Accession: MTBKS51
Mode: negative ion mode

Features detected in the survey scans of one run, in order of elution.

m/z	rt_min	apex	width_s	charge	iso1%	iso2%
565.049	2.09	1.5e1	5	-	-	-
1233.834	2.09	9.1e0	5	-	-	-
1152.354	2.10	9.1e0	3	-	-	-
494.090	2.10	4.1e0	3	-	-	-
1232.377	2.11	2.6e1	7	-	-	-
102.950	2.11	1.6e1	8	-	-	-
1151.833	2.11	1.2e1	3	-	-	-
1161.360	2.11	4.1e0	2	-	-	-
1232.893	2.11	1.8e1	5	-	-	-
1845.082	2.11	9.1e0	3	-	-	-
1538.983	2.12	1.5e1	5	-	-	-
620.005	2.12	7.1e0	3	-	-	-
1385.431	2.13	2.7e1	8	1	101	37
685.178	2.13	2.4e1	4	-	-	-
1385.931	2.13	2.1e1	5	2	129	-
1773.047	2.13	1.1e1	6	-	-	-
1313.927	2.13	8.1e0	3	-	-	-
1467.947	2.14	6.1e0	3	-	-	-
777.231	2.15	1.5e1	6	-	-	-
1691.519	2.15	1.3e1	7	-	-	-
1692.015	2.17	1.2e1	3	-	-	-
102.947	2.19	1.7e1	10	-	-	-
134.988	2.20	6.1e0	8	-	-	-
161.046	2.21	3.6e1	19	-	-	-
611.145	2.23	3.6e1	8	-	-	-
643.217	2.23	7.1e0	4	-	-	-
183.018	2.25	1.7e1	7	-	-	-
1167.846	2.25	1.1e1	5	-	-	-
1473.450	2.28	6.1e0	6	-	-	-
1320.886	2.28	9.4e0	3	-	-	-
783.060	2.29	1.2e1	3	-	-	-
1474.468	2.29	1.0e1	4	-	-	-
419.123	2.30	1.3e1	3	-	-	-
146.935	2.30	6.1e0	4	-	-	-
1239.389	2.32	1.3e1	5	-	-	-
116.928	2.33	2.1e1	18	-	-	-
1086.839	2.33	1.2e1	3	-	-	-
933.275	2.33	1.0e1	4	-	-	-
306.074	2.33	1.5e1	5	-	-	-
643.113	2.33	1.4e1	5	-	-	-
1545.979	2.33	8.1e0	5	-	-	-
1086.320	2.34	1.1e1	5	-	-	-
101.942	2.36	3.0e0	5	-	-	-
611.135	2.37	2.3e1	4	-	-	-
102.951	2.38	1.8e1	5	-	-	-
952.270	2.38	5.1e0	3	-	-	-
951.297	2.39	9.1e0	5	-	-	-
372.040	2.40	3.7e1	3	-	-	-
565.043	2.41	9.5e0	3	-	-	-
611.147	2.43	2.1e1	10	-	-	-
506.132	2.43	1.0e1	3	-	-	-
504.929	2.43	6.1e0	4	-	-	-
342.102	2.44	3.1e1	4	-	-	-
142.947	2.44	2.5e1	4	-	-	-
357.090	2.44	2.0e1	3	-	-	-
113.024	2.45	1.1e1	5	-	-	-
161.044	2.46	3.3e1	4	-	-	-
402.990	2.46	2.3e1	3	-	-	-
101.025	2.46	1.8e1	3	-	-	-
1256.420	2.46	4.1e0	4	-	-	-
401.993	2.47	3.8e1	4	-	-	-
404.069	2.47	2.5e1	3	-	-	-
152.909	2.47	3.4e0	5	-	-	-
102.950	2.49	2.0e1	5	-	-	-
117.929	2.49	8.1e0	5	-	-	-
306.076	2.51	8.1e0	5	-	-	-
125.021	2.52	1.0e1	4	-	-	-
1021.846	2.52	4.1e0	5	-	-	-
150.909	2.53	4.1e0	4	-	-	-
375.062	2.55	2.1e1	4	-	-	-
1174.385	2.55	5.1e0	6	-	-	-
404.058	2.55	5.0e0	4	-	-	-
103.056	2.56	1.8e1	3	-	-	-
118.998	2.56	4.1e0	3	-	-	-
152.903	2.57	9.1e0	5	-	-	-
409.040	2.58	3.6e1	3	-	-	-
493.026	2.59	3.4e1	4	-	-	-
461.033	2.60	2.3e1	5	-	-	-
111.004	2.60	5.1e0	3	-	-	-
1094.345	2.60	3.0e0	5	-	-	-
101.943	2.60	5.1e0	3	-	-	-
369.093	2.61	1.3e1	2	-	-	-
101.027	2.62	7.7e0	5	-	-	-
206.977	2.64	1.0e1	5	-	-	-
114.055	2.65	1.8e1	4	-	-	-
156.068	2.65	1.8e1	3	-	-	-
162.978	2.65	9.1e0	6	-	-	-
115.915	2.65	6.0e0	6	-	-	-
146.937	2.66	1.1e1	6	-	-	-
113.023	2.66	9.1e0	4	-	-	-
175.069	2.67	5.2e0	4	-	-	-
112.986	2.67	5.1e0	2	-	-	-
183.015	2.68	1.6e1	3	-	-	-
657.234	2.69	1.1e1	5	-	-	-
262.860	2.69	5.1e0	4	-	-	-
118.991	2.69	4.8e0	7	-	-	-
115.002	2.69	3.0e0	5	-	-	-
833.289	2.70	3.2e1	5	-	-	-
612.126	2.71	4.1e0	4	-	-	-
134.987	2.71	6.1e0	8	-	-	-
